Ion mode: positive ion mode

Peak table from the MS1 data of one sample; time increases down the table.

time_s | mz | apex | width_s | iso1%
1009 | 567.517 | 4.3e1 | 4 | -
1009 | 539.495 | 3.4e1 | 3 | -
1009 | 443.292 | 1.7e1 | 3 | -
1010 | 391.263 | 6.1e1 | 6 | -
1010 | 600.510 | 3.4e1 | 8 | -
1010 | 494.440 | 2.6e1 | 2 | -
1010 | 754.640 | 1.8e1 | 5 | -
1010 | 430.895 | 1.7e1 | 3 | -
1010 | 739.623 | 1.6e1 | 4 | -
1010 | 355.253 | 1.4e1 | 4 | -
1010 | 605.526 | 5.6e1 | 15 | -
1010 | 673.586 | 4.2e1 | 5 | -
1010 | 665.632 | 3.3e1 | 2 | -
1010 | 102.088 | 3.0e1 | 4 | -
1010 | 519.424 | 2.2e1 | 6 | -
1010 | 136.026 | 1.7e1 | 5 | -
1011 | 628.536 | 4.8e1 | 4 | -
1011 | 700.609 | 4.6e1 | 7 | -
1011 | 732.666 | 3.7e1 | 7 | -
1011 | 543.406 | 1.2e1 | 5 | -
1011 | 664.620 | 6.1e1 | 12 | -
1011 | 591.514 | 4.7e1 | 5 | -
1011 | 537.475 | 4.5e1 | 6 | -
1011 | 600.497 | 4.1e1 | 4 | -
1011 | 693.645 | 2.5e1 | 6 | -
1012 | 265.953 | 6.0e1 | 5 | -
1012 | 647.572 | 5.0e1 | 3 | -
1012 | 712.607 | 3.5e1 | 5 | -
1012 | 146.981 | 2.6e1 | 13 | -
1012 | 504.413 | 1.6e1 | 5 | -
1012 | 790.738 | 1.1e1 | 3 | -
1012 | 173.082 | 8.5e0 | 4 | -
1012 | 554.527 | 4.9e1 | 5 | -
1012 | 644.568 | 4.9e1 | 5 | -
1012 | 688.625 | 4.9e1 | 9 | -
1012 | 589.502 | 3.9e1 | 9 | -
1012 | 601.507 | 3.1e1 | 2 | -
1012 | 587.486 | 2.6e1 | 4 | -
1013 | 548.477 | 4.3e1 | 12 | -
1013 | 427.274 | 3.8e1 | 9 | -
1013 | 696.606 | 3.7e1 | 6 | -
1013 | 639.605 | 3.1e1 | 9 | -
1013 | 613.497 | 2.5e1 | 4 | -
1013 | 103.960 | 2.0e1 | 13 | -
1013 | 129.992 | 3.9e1 | 12 | -
1013 | 507.431 | 1.9e1 | 5 | -
1013 | 503.395 | 1.5e1 | 5 | -
1014 | 607.553 | 5.6e1 | 4 | -
1014 | 672.589 | 5.0e1 | 21 | -
1014 | 692.639 | 4.9e1 | 10 | -
1014 | 443.301 | 1.8e1 | 3 | -
1014 | 466.407 | 1.2e1 | 4 | -
1014 | 631.542 | 5.5e1 | 8 | -
1014 | 623.568 | 5.2e1 | 8 | -
1014 | 633.548 | 4.7e1 | 5 | -
1014 | 732.652 | 3.7e1 | 9 | -
1014 | 706.656 | 3.6e1 | 6 | -
1014 | 599.491 | 3.4e1 | 10 | -
1014 | 643.544 | 3.0e1 | 7 | -
1014 | 102.132 | 2.5e1 | 18 | -
1014 | 541.504 | 2.4e1 | 6 | -
1014 | 504.404 | 1.4e1 | 5 | -
1015 | 619.542 | 5.4e1 | 5 | -
1015 | 575.490 | 4.9e1 | 10 | -
1015 | 589.514 | 3.7e1 | 4 | -
1015 | 712.627 | 3.2e1 | 7 | -
1015 | 304.963 | 2.5e1 | 6 | -
1015 | 556.443 | 1.8e1 | 5 | -
1015 | 591.529 | 5.1e1 | 4 | -
1015 | 536.478 | 4.2e1 | 6 | -
1015 | 698.598 | 3.9e1 | 3 | -
1015 | 671.566 | 3.3e1 | 10 | -
1015 | 505.413 | 1.5e1 | 4 | -
1016 | 644.558 | 4.9e1 | 5 | -
1016 | 659.567 | 4.3e1 | 9 | -
1016 | 682.585 | 3.9e1 | 5 | -
1016 | 670.557 | 3.3e1 | 6 | -
1016 | 707.622 | 2.8e1 | 3 | -
1016 | 487.336 | 2.8e1 | 12 | -
1016 | 731.659 | 2.8e1 | 2 | -
1016 | 710.606 | 2.5e1 | 4 | -
1016 | 557.434 | 2.3e1 | 7 | -
1016 | 362.906 | 2.1e1 | 4 | -
1016 | 545.430 | 2.1e1 | 7 | -
1016 | 197.974 | 1.6e1 | 6 | -
1016 | 593.534 | 5.4e1 | 7 | -
1016 | 617.530 | 4.7e1 | 6 | -
1016 | 615.503 | 3.7e1 | 7 | -
1016 | 525.476 | 2.9e1 | 9 | -
1016 | 718.675 | 2.7e1 | 5 | -
1016 | 498.462 | 2.6e1 | 5 | -
1016 | 667.538 | 2.5e1 | 5 | -
1016 | 751.630 | 2.1e1 | 2 | -
1016 | 518.426 | 2.1e1 | 7 | -
1016 | 136.026 | 1.4e1 | 5 | -
1016 | 594.373 | 8.1e0 | 5 | -
1017 | 603.524 | 5.0e1 | 4 | -
1017 | 574.501 | 4.7e1 | 3 | -
1017 | 670.572 | 4.3e1 | 6 | -
1017 | 716.628 | 4.2e1 | 3 | -
1017 | 563.480 | 3.9e1 | 4 | -
1017 | 572.474 | 3.4e1 | 5 | -
1017 | 724.627 | 2.4e1 | 4 | -
1017 | 609.556 | 6.0e1 | 4 | -
1017 | 540.509 | 6.0e1 | 13 | -
1017 | 588.505 | 5.0e1 | 5 | -
1018 | 562.497 | 5.5e1 | 12 | -
1018 | 684.578 | 3.5e1 | 5 | -
1018 | 760.709 | 2.0e1 | 4 | -
1018 | 754.667 | 1.6e1 | 5 | -
1018 | 609.571 | 5.3e1 | 5 | -
1018 | 419.301 | 2.7e1 | 4 | -
1019 | 975.485 | 6.0e1 | 8 | -
1019 | 570.449 | 2.0e1 | 3 | -
1019 | 869.375 | 1.7e1 | 4 | -
1019 | 660.576 | 6.0e1 | 4 | -
1019 | 697.602 | 6.0e1 | 3 | -
1019 | 407.300 | 4.5e1 | 4 | -
1019 | 639.592 | 3.2e1 | 4 | -
1019 | 376.300 | 2.4e1 | 3 | -
1019 | 547.446 | 2.2e1 | 3 | -
1020 | 621.400 | 3.8e1 | 4 | -
1020 | 1164.414 | 1.5e1 | 5 | -
1020 | 614.435 | 4.4e1 | 5 | -
1020 | 1095.469 | 2.9e1 | 5 | -
1020 | 720.678 | 2.7e1 | 4 | -
1020 | 748.685 | 2.1e1 | 3 | -
1021 | 340.912 | 4.7e1 | 4 | -
1021 | 631.558 | 3.8e1 | 4 | -
1021 | 1895.983 | 2.3e1 | 4 | 113
1021 | 977.451 | 2.0e1 | 4 | -
1022 | 916.393 | 4.7e1 | 8 | -
1022 | 548.486 | 4.6e1 | 3 | -
1022 | 508.461 | 3.2e1 | 7 | -
1022 | 1007.500 | 3.2e1 | 5 | -
1022 | 750.656 | 2.6e1 | 4 | -
1022 | 909.416 | 2.5e1 | 5 | 83
1022 | 1163.421 | 2.4e1 | 5 | -
1022 | 721.689 | 1.3e1 | 5 | -
1022 | 928.474 | 6.4e1 | 6 | -
1022 | 888.442 | 5.1e1 | 6 | -
1022 | 597.568 | 3.8e1 | 5 | -
1022 | 995.446 | 3.4e1 | 7 | -
1022 | 570.546 | 3.3e1 | 11 | -
1022 | 1095.449 | 2.6e1 | 2 | -
1022 | 484.453 | 2.4e1 | 4 | -
1022 | 1021.577 | 1.9e1 | 5 | -
1023 | 226.949 | 5.3e1 | 5 | -
1023 | 675.597 | 5.0e1 | 4 | -
1023 | 567.526 | 4.9e1 | 7 | -
1023 | 631.538 | 4.5e1 | 6 | -
1023 | 600.506 | 4.3e1 | 8 | -
1023 | 698.615 | 3.7e1 | 5 | -
1023 | 532.449 | 3.4e1 | 6 | -
1023 | 714.624 | 3.4e1 | 4 | -
1023 | 530.427 | 1.8e1 | 4 | -
1023 | 149.935 | 1.2e1 | 3 | -
1023 | 595.553 | 6.5e1 | 18 | -
1023 | 888.430 | 4.6e1 | 3 | -
1023 | 546.467 | 3.5e1 | 5 | -
1023 | 182.193 | 3.4e1 | 9 | -
1023 | 528.518 | 2.7e1 | 4 | -
1023 | 506.433 | 2.2e1 | 3 | -
1024 | 649.598 | 6.5e1 | 11 | -
1024 | 688.609 | 5.8e1 | 4 | -
1024 | 602.526 | 5.6e1 | 7 | -
1024 | 522.468 | 4.6e1 | 7 | -
1024 | 827.327 | 3.5e1 | 5 | -
1024 | 921.364 | 2.8e1 | 5 | -
1024 | 542.517 | 2.6e1 | 3 | -
1024 | 492.415 | 2.0e1 | 3 | -
1024 | 740.639 | 1.9e1 | 5 | -
1024 | 1005.488 | 1.9e1 | 5 | -
1024 | 569.395 | 1.8e1 | 9 | -
1024 | 690.623 | 6.5e1 | 13 | -
1024 | 730.648 | 4.4e1 | 5 | -
1024 | 534.465 | 3.8e1 | 4 | -
1024 | 569.542 | 3.4e1 | 12 | -
1024 | 1002.441 | 2.7e1 | 5 | -
1024 | 494.441 | 2.3e1 | 6 | -
1025 | 616.528 | 6.5e1 | 3 | -
1025 | 677.620 | 5.9e1 | 7 | -
1025 | 704.645 | 5.3e1 | 8 | -
1025 | 665.631 | 5.1e1 | 5 | -
1025 | 572.486 | 4.7e1 | 4 | -
1025 | 887.393 | 4.7e1 | 8 | -
1025 | 643.549 | 4.6e1 | 2 | -
1025 | 512.486 | 3.6e1 | 4 | -
1025 | 699.582 | 3.5e1 | 4 | -
1025 | 146.979 | 3.1e1 | 4 | -
1025 | 547.464 | 3.0e1 | 5 | -
1025 | 514.505 | 2.3e1 | 4 | -
1025 | 909.401 | 2.2e1 | 3 | -
1025 | 217.101 | 2.1e1 | 5 | -
1025 | 621.568 | 6.4e1 | 10 | -
1025 | 702.623 | 5.9e1 | 5 | -
1025 | 623.577 | 5.7e1 | 11 | -
1025 | 647.575 | 5.4e1 | 6 | -
1025 | 691.615 | 4.7e1 | 5 | -
1025 | 645.568 | 4.6e1 | 7 | -
1025 | 706.656 | 4.5e1 | 5 | -
1025 | 541.507 | 3.3e1 | 9 | -
1025 | 535.478 | 3.1e1 | 3 | -
1025 | 558.467 | 3.0e1 | 10 | -
1025 | 521.438 | 2.3e1 | 6 | -
1025 | 1008.472 | 2.0e1 | 4 | -
1026 | 626.528 | 5.3e1 | 5 | -
1026 | 651.587 | 5.2e1 | 4 | -
1026 | 684.586 | 4.5e1 | 5 | -
1026 | 577.499 | 4.3e1 | 4 | -
1026 | 693.612 | 3.8e1 | 4 | -
1026 | 523.462 | 3.5e1 | 5 | -
1026 | 821.490 | 3.2e1 | 4 | -
1026 | 747.460 | 3.1e1 | 6 | -
1026 | 399.298 | 2.7e1 | 6 | -
1026 | 711.624 | 2.2e1 | 6 | -
1026 | 828.347 | 1.7e1 | 9 | -
1026 | 144.985 | 6.3e1 | 22 | -
1026 | 742.450 | 5.6e1 | 6 | 59
1026 | 603.513 | 5.5e1 | 8 | -
1026 | 714.635 | 4.1e1 | 4 | -
1026 | 146.983 | 3.0e1 | 6 | -
1026 | 544.451 | 2.8e1 | 7 | -
1026 | 498.472 | 2.7e1 | 5 | -
1027 | 600.498 | 5.0e1 | 3 | -
1027 | 716.644 | 4.9e1 | 8 | -
1027 | 655.529 | 3.6e1 | 4 | -
1027 | 570.441 | 2.6e1 | 5 | -
1027 | 922.387 | 2.5e1 | 5 | -
1027 | 921.353 | 2.1e1 | 5 | -
1027 | 731.656 | 2.1e1 | 7 | -
1027 | 633.572 | 6.3e1 | 7 | -
1027 | 586.491 | 4.7e1 | 12 | -
1027 | 673.592 | 4.6e1 | 5 | -
1027 | 615.511 | 4.2e1 | 4 | -
1027 | 508.445 | 3.8e1 | 4 | -
1027 | 478.411 | 1.8e1 | 5 | -
1027 | 699.163 | 1.3e1 | 6 | -
1028 | 628.531 | 5.8e1 | 11 | -
1028 | 718.648 | 5.7e1 | 5 | -
1028 | 615.522 | 4.9e1 | 6 | -
1028 | 563.492 | 4.7e1 | 13 | -
1028 | 577.506 | 4.6e1 | 3 | -
1028 | 684.147 | 3.7e1 | 6 | -
1028 | 754.666 | 2.6e1 | 5 | -
1028 | 519.420 | 2.3e1 | 8 | -
1028 | 768.661 | 2.3e1 | 7 | -
1028 | 565.496 | 5.4e1 | 4 | -
1028 | 567.515 | 5.3e1 | 5 | -
1028 | 551.493 | 4.6e1 | 12 | -
1028 | 712.614 | 4.1e1 | 9 | -
1028 | 587.485 | 4.1e1 | 9 | -
1028 | 935.452 | 3.6e1 | 5 | -
1028 | 689.120 | 1.7e1 | 5 | -
1029 | 536.487 | 6.6e1 | 10 | -
1029 | 588.507 | 6.3e1 | 4 | -
1029 | 560.481 | 5.6e1 | 12 | -
1029 | 589.498 | 5.0e1 | 5 | -
1029 | 520.443 | 4.4e1 | 5 | -
1029 | 430.892 | 4.1e1 | 3 | -
1029 | 571.449 | 2.5e1 | 3 | -
1029 | 471.301 | 2.2e1 | 3 | -
1029 | 536.477 | 5.7e1 | 6 | -
1029 | 647.584 | 5.0e1 | 2 | -
1029 | 684.158 | 4.1e1 | 9 | 70
1029 | 573.466 | 3.2e1 | 3 | -
1029 | 928.482 | 1.8e1 | 4 | -
1029 | 147.937 | 1.3e1 | 5 | -
1030 | 553.509 | 5.6e1 | 9 | -
1030 | 934.435 | 4.8e1 | 5 | -
1030 | 559.453 | 3.7e1 | 12 | -
1030 | 907.384 | 1.6e1 | 7 | -
1030 | 605.533 | 6.4e1 | 3 | -
1030 | 686.602 | 6.1e1 | 10 | -
1030 | 696.616 | 5.2e1 | 6 | -
1030 | 717.643 | 2.6e1 | 6 | -
1030 | 619.397 | 2.1e1 | 5 | -
1030 | 513.491 | 2.0e1 | 4 | -
1030 | 483.450 | 1.6e1 | 4 | -
1030 | 543.442 | 1.6e1 | 5 | -
1030 | 197.974 | 1.3e1 | 4 | -
1031 | 637.602 | 6.1e1 | 5 | -
1031 | 548.479 | 5.8e1 | 11 | -
1031 | 700.602 | 5.5e1 | 5 | -
1031 | 710.606 | 4.9e1 | 3 | 67
1031 | 537.472 | 4.6e1 | 4 | -
1031 | 546.459 | 4.5e1 | 14 | -
1031 | 561.475 | 4.3e1 | 7 | -
1031 | 697.597 | 3.7e1 | 5 | -
1031 | 547.455 | 3.1e1 | 11 | -
1031 | 597.450 | 2.0e1 | 5 | -
1031 | 729.628 | 2.0e1 | 4 | -
1032 | 524.487 | 6.3e1 | 9 | -
1032 | 680.640 | 5.9e1 | 4 | -
1032 | 661.593 | 5.8e1 | 5 | -
1032 | 586.502 | 4.7e1 | 5 | -
1032 | 129.990 | 3.9e1 | 3 | -
1032 | 726.620 | 3.0e1 | 3 | -
1032 | 391.269 | 2.9e1 | 9 | -
1032 | 719.655 | 2.8e1 | 5 | -
1032 | 482.431 | 2.6e1 | 4 | -
1032 | 124.089 | 1.4e1 | 5 | -
1032 | 645.553 | 6.1e1 | 6 | -
1032 | 522.467 | 5.7e1 | 7 | -
1032 | 656.564 | 5.6e1 | 4 | -
1032 | 273.158 | 5.5e1 | 11 | -
1032 | 668.588 | 4.8e1 | 5 | -
1032 | 512.486 | 4.4e1 | 11 | -
1032 | 520.453 | 4.2e1 | 6 | -
1032 | 760.647 | 4.1e1 | 5 | -
1032 | 615.506 | 4.0e1 | 4 | -
1032 | 533.444 | 3.8e1 | 3 | -
1032 | 498.465 | 3.0e1 | 4 | -
1032 | 494.439 | 2.7e1 | 9 | -
1033 | 702.620 | 5.7e1 | 7 | -
1033 | 629.526 | 4.6e1 | 4 | -
1033 | 569.536 | 4.6e1 | 12 | -
1033 | 443.292 | 4.6e1 | 5 | -
1033 | 553.516 | 4.2e1 | 10 | -
1033 | 508.449 | 4.1e1 | 3 | -
1033 | 511.467 | 2.8e1 | 14 | -
1033 | 625.498 | 2.7e1 | 5 | -
1033 | 102.097 | 2.5e1 | 5 | -
1033 | 745.691 | 2.1e1 | 3 | -
1033 | 537.883 | 2.1e1 | 4 | -
1033 | 787.320 | 1.7e1 | 6 | -
1033 | 144.987 | 6.5e1 | 25 | -
1033 | 589.504 | 5.4e1 | 10 | -
1033 | 677.628 | 5.1e1 | 3 | -
1033 | 766.676 | 3.1e1 | 4 | -
1033 | 752.652 | 2.9e1 | 13 | -
1033 | 737.667 | 2.4e1 | 4 | -
1033 | 504.409 | 2.3e1 | 6 | -
1033 | 170.092 | 1.4e1 | 9 | -
1034 | 579.524 | 6.3e1 | 4 | -
1034 | 659.565 | 5.5e1 | 10 | -
1034 | 687.606 | 5.1e1 | 8 | -
1034 | 539.500 | 4.4e1 | 19 | -
1034 | 545.442 | 2.9e1 | 7 | -
1034 | 182.188 | 2.9e1 | 9 | -
1034 | 492.415 | 2.3e1 | 5 | -
1034 | 508.904 | 1.5e1 | 6 | -
1034 | 665.619 | 5.8e1 | 7 | -
1034 | 696.609 | 5.5e1 | 9 | -
1034 | 654.576 | 5.0e1 | 6 | -
1034 | 698.595 | 5.0e1 | 11 | -
1034 | 549.482 | 4.2e1 | 6 | -
1034 | 551.487 | 3.9e1 | 4 | -
1034 | 229.136 | 3.7e1 | 8 | -
1034 | 751.651 | 2.4e1 | 3 | -
1034 | 326.866 | 2.1e1 | 8 | -
1035 | 574.486 | 6.5e1 | 6 | -
1035 | 706.648 | 6.5e1 | 9 | -
1035 | 649.594 | 6.3e1 | 4 | -
1035 | 540.521 | 5.8e1 | 4 | 49
1035 | 581.532 | 5.4e1 | 6 | -
1035 | 699.590 | 4.2e1 | 8 | -
1035 | 583.563 | 3.2e1 | 6 | -
1035 | 713.615 | 2.2e1 | 3 | -
1035 | 495.434 | 1.6e1 | 4 | -
1035 | 921.376 | 1.3e1 | 6 | -
1035 | 670.582 | 5.6e1 | 2 | -
1035 | 643.542 | 5.5e1 | 18 | -
1035 | 563.484 | 4.5e1 | 5 | -
1035 | 739.629 | 2.4e1 | 5 | -
1035 | 751.671 | 2.3e1 | 5 | -
1035 | 365.869 | 1.6e1 | 5 | -
1035 | 753.642 | 1.4e1 | 6 | -
1036 | 548.474 | 6.3e1 | 5 | -
1036 | 442.274 | 5.1e1 | 4 | -
1036 | 822.468 | 5.1e1 | 3 | -
1036 | 797.462 | 4.6e1 | 3 | -
1036 | 641.532 | 4.5e1 | 9 | -
1036 | 615.519 | 4.3e1 | 3 | -
1036 | 487.340 | 3.5e1 | 7 | -
1036 | 525.488 | 3.2e1 | 3 | -
1036 | 102.134 | 2.4e1 | 14 | -
1036 | 671.561 | 5.3e1 | 4 | -
1036 | 572.481 | 4.8e1 | 4 | -
1036 | 401.924 | 2.9e1 | 4 | -
1036 | 531.428 | 2.3e1 | 6 | -
1037 | 273.161 | 5.2e1 | 6 | -
1037 | 422.318 | 3.6e1 | 5 | -
1037 | 531.355 | 3.6e1 | 4 | -
1037 | 521.455 | 2.9e1 | 4 | -
1037 | 721.590 | 2.8e1 | 3 | -
1037 | 544.438 | 2.2e1 | 3 | -
1037 | 736.656 | 5.7e1 | 5 | -
1037 | 574.502 | 5.4e1 | 3 | -
1037 | 629.535 | 5.4e1 | 4 | -
1037 | 724.622 | 3.8e1 | 7 | -
1037 | 719.634 | 3.6e1 | 9 | -
1038 | 661.582 | 6.1e1 | 6 | -
1038 | 584.562 | 4.9e1 | 5 | -
1038 | 129.992 | 4.3e1 | 12 | -
1038 | 933.457 | 3.3e1 | 6 | -
1038 | 401.916 | 2.9e1 | 8 | -
1038 | 774.677 | 2.6e1 | 7 | -
1038 | 524.479 | 5.5e1 | 5 | -
1038 | 710.622 | 4.4e1 | 7 | -
